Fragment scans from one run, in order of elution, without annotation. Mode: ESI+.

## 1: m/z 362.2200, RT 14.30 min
<pre>
peak 97.094 115
peak 99.056 149
peak 101.081 107
peak 113.063 113
peak 123.158 79
peak 132.120 79
peak 157.126 155
peak 215.140 62
peak 285.162 56
peak 302.203 97
peak 327.199 96
peak 343.341 72
peak 344.264 269
peak 345.167 1000
</pre>

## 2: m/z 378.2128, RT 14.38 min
<pre>
peak 97.092 368
peak 99.074 534
peak 101.106 177
peak 111.146 222
peak 113.049 417
peak 115.081 410
peak 123.131 234
peak 142.088 168
peak 157.151 443
peak 248.216 264
peak 318.337 303
peak 343.161 251
peak 360.285 1000
peak 361.250 724
</pre>

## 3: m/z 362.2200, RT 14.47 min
<pre>
peak 97.096 120
peak 99.122 153
peak 101.122 99
peak 111.117 59
peak 113.106 128
peak 115.154 78
peak 123.114 71
peak 157.179 68
peak 181.087 54
peak 302.210 97
peak 327.233 93
peak 343.385 56
peak 344.278 343
peak 345.162 1000
</pre>

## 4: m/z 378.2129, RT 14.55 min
<pre>
peak 99.052 452
peak 111.112 243
peak 113.056 262
peak 115.107 288
peak 123.069 146
peak 141.179 167
peak 157.106 364
peak 195.206 162
peak 248.198 260
peak 318.108 311
peak 343.199 242
peak 359.317 192
peak 360.251 1000
peak 361.156 720
</pre>

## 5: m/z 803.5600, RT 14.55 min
<pre>
peak 123.041 39
peak 127.079 31
peak 181.083 36
peak 184.074 1000
peak 185.077 109
peak 195.099 43
peak 219.175 673
peak 220.178 445
peak 221.181 104
peak 283.265 28
peak 309.279 27
peak 413.265 29
peak 426.927 24
peak 803.569 44
</pre>

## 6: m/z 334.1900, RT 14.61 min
<pre>
peak 97.128 219
peak 99.074 138
peak 101.087 305
peak 113.079 219
peak 115.090 133
peak 149.156 155
peak 157.094 233
peak 169.038 291
peak 171.121 291
peak 215.142 169
peak 274.141 230
peak 299.101 186
peak 316.239 575
peak 317.145 1000
</pre>

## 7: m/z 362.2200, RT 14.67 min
<pre>
peak 97.089 125
peak 99.037 219
peak 101.134 89
peak 113.012 161
peak 115.152 64
peak 123.157 94
peak 157.034 132
peak 243.275 65
peak 260.235 80
peak 302.167 90
peak 327.231 147
peak 343.236 94
peak 344.365 574
peak 345.190 1000
</pre>

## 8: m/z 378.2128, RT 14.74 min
<pre>
peak 97.057 304
peak 99.078 384
peak 113.033 387
peak 115.084 319
peak 123.142 267
peak 141.165 297
peak 157.068 520
peak 159.123 153
peak 248.109 354
peak 318.238 254
peak 343.258 128
peak 359.397 262
peak 360.323 1000
peak 361.232 834
</pre>

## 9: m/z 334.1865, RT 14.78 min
<pre>
peak 99.088 176
peak 109.072 222
peak 113.082 178
peak 115.119 223
peak 149.158 129
peak 157.065 222
peak 167.189 202
peak 169.124 221
peak 171.155 253
peak 215.212 392
peak 298.191 122
peak 299.184 204
peak 316.204 713
peak 317.270 1000
</pre>

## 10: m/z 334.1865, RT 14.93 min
<pre>
peak 99.123 208
peak 101.117 303
peak 109.133 236
peak 113.078 145
peak 123.138 178
peak 149.109 192
peak 157.158 150
peak 167.162 219
peak 169.133 239
peak 171.113 317
peak 215.210 315
peak 299.191 191
peak 316.226 594
peak 317.151 1000
</pre>

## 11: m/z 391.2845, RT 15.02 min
<pre>
peak 113.102 239
peak 114.099 104
peak 149.008 572
peak 150.008 279
peak 157.066 76
peak 167.069 104
peak 261.040 83
peak 262.171 113
peak 279.151 326
peak 280.131 545
peak 357.054 135
peak 374.322 268
peak 375.185 282
peak 391.289 1000
</pre>

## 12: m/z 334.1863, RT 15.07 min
<pre>
peak 101.118 231
peak 109.115 117
peak 113.056 224
peak 149.158 193
peak 153.138 135
peak 157.174 223
peak 167.167 128
peak 169.187 178
peak 171.169 257
peak 215.267 369
peak 274.277 152
peak 299.216 150
peak 316.216 750
peak 317.180 1000
</pre>

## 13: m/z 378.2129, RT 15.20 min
<pre>
peak 97.059 242
peak 99.103 355
peak 101.066 227
peak 113.027 249
peak 115.040 301
peak 123.150 176
peak 141.074 183
peak 157.057 342
peak 248.099 223
peak 318.186 213
peak 343.246 254
peak 359.271 195
peak 360.310 1000
peak 361.209 776
</pre>

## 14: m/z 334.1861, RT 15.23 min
<pre>
peak 97.092 196
peak 99.066 178
peak 101.031 226
peak 111.096 149
peak 113.141 134
peak 115.047 167
peak 157.105 196
peak 167.025 144
peak 169.158 185
peak 171.033 273
peak 215.110 226
peak 274.195 131
peak 316.324 674
peak 317.150 1000
</pre>

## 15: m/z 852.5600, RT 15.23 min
<pre>
peak 121.003 41
peak 166.032 44
peak 184.074 1000
peak 191.003 46
peak 283.019 171
peak 354.214 40
peak 570.544 57
peak 595.299 44
peak 643.141 46
peak 661.964 51
peak 735.051 41
</pre>

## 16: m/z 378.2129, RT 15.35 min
<pre>
peak 97.131 287
peak 99.043 542
peak 111.142 220
peak 113.077 302
peak 115.109 373
peak 123.101 239
peak 141.086 241
peak 157.083 321
peak 248.198 215
peak 318.251 177
peak 343.200 199
peak 359.388 253
peak 360.301 1000
peak 361.208 711
</pre>

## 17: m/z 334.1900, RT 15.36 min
<pre>
peak 97.079 284
peak 101.087 403
peak 113.098 219
peak 115.139 192
peak 148.969 167
peak 157.097 303
peak 167.043 208
peak 169.179 247
peak 171.147 281
peak 215.150 353
peak 274.307 203
peak 299.189 176
peak 316.348 857
peak 317.208 1000
</pre>

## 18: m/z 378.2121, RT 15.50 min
<pre>
peak 99.134 576
peak 111.106 208
peak 113.147 300
peak 123.116 174
peak 141.087 264
peak 157.072 520
peak 248.053 367
peak 290.334 149
peak 318.341 185
peak 343.252 252
peak 359.289 212
peak 360.312 1000
peak 361.221 994
peak 369.429 700
</pre>

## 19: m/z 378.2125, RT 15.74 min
<pre>
peak 95.083 126
peak 101.035 240
peak 113.145 291
peak 115.058 340
peak 123.132 206
peak 141.145 205
peak 157.153 308
peak 231.242 133
peak 248.189 314
peak 318.299 225
peak 342.357 139
peak 343.290 113
peak 360.238 945
peak 361.230 1000
</pre>

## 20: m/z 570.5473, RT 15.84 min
<pre>
peak 135.115 84
peak 137.120 52
peak 225.200 479
peak 254.306 211
peak 271.318 70
peak 272.273 1000
peak 496.526 139
peak 514.352 216
peak 553.402 158
</pre>

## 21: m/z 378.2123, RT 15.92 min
<pre>
peak 99.057 424
peak 101.102 159
peak 113.050 200
peak 115.033 347
peak 123.155 221
peak 141.072 240
peak 157.118 403
peak 248.213 231
peak 318.197 215
peak 320.186 151
peak 343.235 200
peak 349.312 152
peak 360.305 1000
peak 361.189 910
</pre>

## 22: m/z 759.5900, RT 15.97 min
<pre>
peak 123.042 86
peak 149.046 98
peak 184.074 1000
peak 185.077 99
peak 221.084 94
peak 281.052 178
peak 299.062 138
peak 415.036 76
peak 416.034 92
peak 430.082 84
peak 639.446 105
peak 654.424 92
peak 699.464 211
peak 700.466 243
</pre>

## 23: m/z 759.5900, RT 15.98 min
<pre>
peak 184.058 247
peak 281.096 502
peak 502.861 239
peak 504.130 568
peak 571.493 193
peak 618.766 211
peak 629.360 538
peak 699.556 732
peak 700.511 619
peak 701.539 516
peak 724.662 256
peak 729.793 266
peak 741.707 1000
peak 742.561 350
</pre>

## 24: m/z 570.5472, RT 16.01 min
<pre>
peak 135.112 83
peak 225.209 481
peak 272.293 1000
peak 328.344 145
peak 553.436 62
</pre>

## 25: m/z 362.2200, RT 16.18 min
<pre>
peak 99.113 196
peak 101.132 99
peak 113.092 196
peak 115.144 85
peak 123.067 79
peak 157.109 95
peak 243.194 54
peak 260.274 71
peak 302.143 80
peak 318.193 58
peak 326.388 57
peak 327.242 59
peak 344.145 435
peak 345.170 1000
</pre>

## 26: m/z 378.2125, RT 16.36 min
<pre>
peak 97.098 173
peak 99.041 324
peak 115.105 220
peak 122.965 157
peak 141.163 163
peak 157.165 184
peak 248.101 231
peak 318.264 224
peak 343.331 132
peak 359.309 115
peak 360.379 662
peak 361.325 448
peak 369.179 1000
peak 369.895 502
</pre>

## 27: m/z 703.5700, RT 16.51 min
<pre>
peak 184.032 1000
peak 185.057 246
peak 186.038 80
peak 483.377 16
peak 643.571 11
peak 645.464 40
peak 647.365 10
peak 671.458 40
peak 684.578 71
peak 685.583 162
peak 686.568 30
peak 694.887 10
</pre>

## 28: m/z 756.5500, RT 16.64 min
<pre>
peak 184.045 1000
peak 185.056 231
peak 186.115 56
peak 615.577 15
peak 697.617 13
peak 738.632 15
</pre>

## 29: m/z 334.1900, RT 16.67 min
<pre>
peak 97.042 279
peak 99.114 180
peak 101.051 347
peak 113.077 200
peak 115.061 246
peak 157.004 190
peak 167.173 143
peak 169.154 410
peak 171.155 268
peak 215.187 313
peak 274.231 259
peak 299.227 137
peak 316.311 1000
peak 317.265 806
</pre>

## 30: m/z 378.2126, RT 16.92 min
<pre>
peak 97.118 239
peak 99.061 453
peak 115.144 318
peak 123.093 218
peak 141.138 111
peak 157.165 299
peak 231.172 106
peak 248.185 209
peak 318.134 275
peak 320.233 119
peak 343.334 220
peak 359.261 173
peak 360.358 1000
peak 361.221 723
</pre>

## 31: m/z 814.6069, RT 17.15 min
<pre>
peak 146.982 319
peak 184.074 268
peak 206.124 14
peak 225.221 17
peak 305.916 13
peak 427.217 17
peak 437.448 14
peak 513.239 49
peak 609.489 160
peak 631.470 1000
peak 644.735 14
peak 710.801 13
peak 755.463 155
peak 814.597 52
</pre>

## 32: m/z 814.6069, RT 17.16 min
<pre>
peak 184.056 18
peak 603.643 17
peak 629.750 11
peak 631.559 109
peak 754.023 13
peak 755.556 1000
peak 756.670 704
peak 779.639 13
peak 782.791 14
peak 795.965 10
peak 796.709 26
peak 797.660 20
</pre>

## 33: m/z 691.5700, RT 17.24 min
<pre>
peak 184.065 1000
peak 185.064 286
peak 186.069 103
peak 561.400 12
peak 566.553 17
peak 567.666 20
peak 592.655 57
peak 593.642 53
peak 672.693 56
peak 673.726 118
</pre>

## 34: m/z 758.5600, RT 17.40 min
<pre>
peak 184.070 1000
peak 185.047 204
peak 186.039 40
peak 699.690 11
</pre>

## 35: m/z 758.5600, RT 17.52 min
<pre>
peak 184.057 1000
peak 185.033 195
peak 186.059 45
peak 698.460 23
peak 699.544 23
</pre>

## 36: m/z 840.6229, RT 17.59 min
<pre>
peak 500.382 41
peak 502.445 94
peak 629.635 34
peak 655.686 25
peak 657.553 103
peak 741.619 20
peak 779.158 21
peak 780.577 98
peak 781.603 322
peak 782.633 1000
peak 804.633 69
peak 805.679 54
peak 822.577 56
peak 823.525 68
</pre>

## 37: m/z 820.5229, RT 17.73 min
<pre>
peak 95.085 11
peak 162.956 1000
peak 184.074 277
peak 185.077 37
peak 186.078 15
peak 263.237 14
peak 319.195 59
peak 481.209 12
peak 483.219 11
peak 542.292 31
peak 599.504 179
peak 637.468 42
peak 761.452 513
peak 820.521 197
</pre>

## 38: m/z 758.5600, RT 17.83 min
<pre>
peak 184.076 1000
peak 185.053 229
peak 186.057 62
peak 503.218 15
peak 634.573 23
</pre>

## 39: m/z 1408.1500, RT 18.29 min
<pre>
peak 367.142 12
peak 685.621 23
peak 686.610 25
peak 703.727 891
peak 704.605 1000
peak 705.554 180
peak 706.526 13
peak 717.661 33
peak 718.657 39
peak 807.765 14
peak 886.807 562
peak 887.694 774
peak 888.611 200
peak 889.593 15
</pre>

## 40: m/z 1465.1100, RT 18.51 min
<pre>
peak 732.656 1000
peak 733.600 755
peak 746.604 149
peak 747.633 130
peak 817.664 10
peak 818.730 12
peak 915.694 55
peak 916.698 61
peak 1406.098 41
</pre>

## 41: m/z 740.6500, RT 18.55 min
<pre>
peak 184.071 1000
peak 185.053 232
peak 186.085 83
peak 599.563 59
peak 681.694 16
peak 710.795 72
peak 721.901 27
peak 722.712 121
peak 723.566 27
</pre>

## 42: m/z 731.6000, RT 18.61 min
<pre>
peak 125.000 16
peak 184.074 1000
peak 185.077 263
peak 186.078 102
</pre>

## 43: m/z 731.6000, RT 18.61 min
<pre>
peak 184.030 1000
peak 185.024 304
peak 186.141 151
peak 682.278 53
peak 713.660 209
peak 714.551 20
</pre>

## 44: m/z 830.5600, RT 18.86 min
<pre>
peak 146.982 337
peak 339.290 14
peak 489.239 11
peak 515.255 19
peak 625.520 165
peak 626.525 31
peak 647.502 1000
peak 648.506 192
peak 771.495 448
peak 772.499 91
peak 830.570 211
</pre>

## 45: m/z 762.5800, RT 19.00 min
<pre>
peak 125.000 41
peak 127.004 15
peak 184.074 1000
peak 185.077 424
peak 186.078 443
peak 187.082 96
peak 188.083 13
</pre>

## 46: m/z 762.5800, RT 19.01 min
<pre>
peak 184.058 1000
peak 185.068 510
peak 186.093 491
peak 187.075 116
peak 188.093 19
peak 499.466 15
peak 505.406 13
</pre>

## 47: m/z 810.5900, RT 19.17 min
<pre>
peak 184.110 1000
peak 185.032 171
peak 186.028 17
peak 522.454 10
peak 523.441 11
peak 527.435 11
peak 626.589 11
peak 749.601 22
peak 750.580 105
peak 751.620 14
</pre>

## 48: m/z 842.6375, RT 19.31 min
<pre>
peak 146.982 362
peak 184.074 538
peak 231.142 23
peak 381.142 31
peak 393.149 23
peak 405.116 27
peak 458.395 23
peak 513.234 38
peak 637.521 193
peak 659.502 1000
peak 676.430 27
peak 694.296 26
peak 721.959 26
peak 783.494 165
</pre>

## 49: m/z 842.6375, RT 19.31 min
<pre>
peak 184.136 18
peak 659.655 103
peak 782.562 36
peak 783.636 1000
peak 784.674 326
</pre>

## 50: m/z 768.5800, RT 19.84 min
<pre>
peak 184.039 1000
peak 185.050 178
peak 186.060 52
peak 480.345 11
peak 481.468 15
peak 526.328 30
peak 527.367 68
peak 528.404 26
peak 585.569 20
peak 587.678 21
peak 627.623 31
peak 708.697 26
peak 709.589 100
</pre>

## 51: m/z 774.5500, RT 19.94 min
<pre>
peak 184.051 1000
peak 185.035 209
peak 186.044 48
peak 292.313 14
peak 385.289 219
peak 390.267 690
peak 649.627 49
peak 650.573 48
peak 745.414 18
peak 756.587 119
</pre>

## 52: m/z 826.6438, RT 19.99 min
<pre>
peak 184.187 114
peak 462.486 110
peak 463.568 89
peak 464.555 118
peak 764.763 77
peak 767.545 1000
peak 768.760 518
peak 790.810 79
peak 794.805 102
peak 797.606 119
peak 808.061 136
peak 809.148 169
peak 809.895 71
peak 818.229 67
</pre>

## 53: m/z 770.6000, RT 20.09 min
<pre>
peak 184.057 1000
peak 185.043 205
peak 186.078 48
peak 503.393 11
</pre>

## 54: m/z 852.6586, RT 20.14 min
<pre>
peak 283.356 89
peak 478.455 106
peak 536.381 157
peak 669.656 134
peak 734.752 92
peak 735.647 1000
peak 792.749 264
peak 793.622 908
peak 794.746 625
peak 817.632 90
peak 832.811 106
peak 833.717 88
peak 834.854 143
peak 835.782 130
</pre>

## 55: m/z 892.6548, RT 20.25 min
<pre>
peak 490.543 30
peak 550.562 18
peak 554.625 13
peak 611.678 10
peak 756.765 11
peak 760.750 50
peak 761.697 323
peak 804.457 17
peak 832.865 38
peak 833.749 80
peak 834.740 1000
peak 874.964 39
peak 875.899 17
</pre>

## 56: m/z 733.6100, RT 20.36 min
<pre>
peak 125.000 16
peak 184.074 1000
peak 185.077 247
peak 186.078 104
</pre>

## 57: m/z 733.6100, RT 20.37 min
<pre>
peak 184.063 1000
peak 185.047 309
peak 186.039 119
peak 609.586 11
peak 714.716 10
peak 715.651 176
peak 733.612 37
</pre>

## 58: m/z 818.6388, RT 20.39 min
<pre>
peak 184.039 260
peak 458.354 13
peak 478.560 35
peak 504.450 47
peak 530.020 11
peak 552.471 21
peak 677.261 23
peak 689.790 104
peak 690.547 19
peak 758.642 36
peak 759.618 454
peak 760.644 1000
peak 761.501 19
peak 801.691 40
</pre>

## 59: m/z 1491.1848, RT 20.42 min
<pre>
peak 713.756 20
peak 731.614 532
peak 732.644 387
peak 745.733 46
peak 746.748 25
peak 760.625 756
peak 761.613 554
peak 774.629 98
peak 775.673 63
peak 863.723 20
peak 864.713 22
peak 884.704 18
peak 943.688 1000
peak 944.695 918
</pre>

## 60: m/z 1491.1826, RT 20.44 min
<pre>
peak 713.682 13
peak 731.672 484
peak 745.698 33
peak 760.679 666
peak 774.693 82
peak 863.781 14
peak 884.728 11
peak 914.863 12
peak 943.710 1000
peak 1432.186 11
</pre>

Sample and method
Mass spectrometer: LTQ Velos ETD
Study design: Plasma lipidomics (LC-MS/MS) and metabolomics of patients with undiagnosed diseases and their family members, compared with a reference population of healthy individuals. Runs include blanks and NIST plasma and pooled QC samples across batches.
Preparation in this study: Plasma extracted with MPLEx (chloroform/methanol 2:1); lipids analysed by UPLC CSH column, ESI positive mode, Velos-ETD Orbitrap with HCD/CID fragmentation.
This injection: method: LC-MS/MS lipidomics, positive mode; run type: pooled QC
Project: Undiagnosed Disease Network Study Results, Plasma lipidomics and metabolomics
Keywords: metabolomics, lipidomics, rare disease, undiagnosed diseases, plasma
